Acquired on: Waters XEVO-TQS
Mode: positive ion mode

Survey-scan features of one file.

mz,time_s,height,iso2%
326.818,238,4.5e7,-
326.690,238,3.9e7,-
750.954,239,3.9e7,-
750.826,239,3.7e7,-
750.698,239,3.7e7,-
750.762,239,3.6e7,-
751.018,240,3.9e7,-
694.436,244,3.5e7,-
834.290,246,3.5e7,-
326.754,247,3.7e7,-
686.755,249,3.0e7,-
331.555,251,3.7e7,-
686.627,254,3.2e7,-
240.266,263,2.9e7,-
734.120,264,3.2e7,-
686.819,265,3.1e7,-
240.202,265,3.1e7,-
535.821,266,3.0e7,-
686.755,266,3.0e7,-
734.184,266,3.0e7,-
734.056,267,3.9e7,-
686.691,268,3.1e7,-
535.949,272,3.0e7,-
834.354,272,2.9e7,-
760.747,273,3.0e7,-
536.013,276,2.9e7,-
694.436,279,3.3e7,-
712.422,281,3.1e7,-
687.011,282,3.1e7,-
535.885,282,3.0e7,-
760.683,283,2.9e7,-
327.266,284,2.9e7,-
612.377,287,3.3e7,-
760.811,287,2.9e7,-
240.138,290,3.0e7,-
760.747,290,2.9e7,-
240.266,292,3.4e7,-
834.290,295,3.1e7,-
240.330,295,2.8e7,-
240.074,296,2.9e7,-
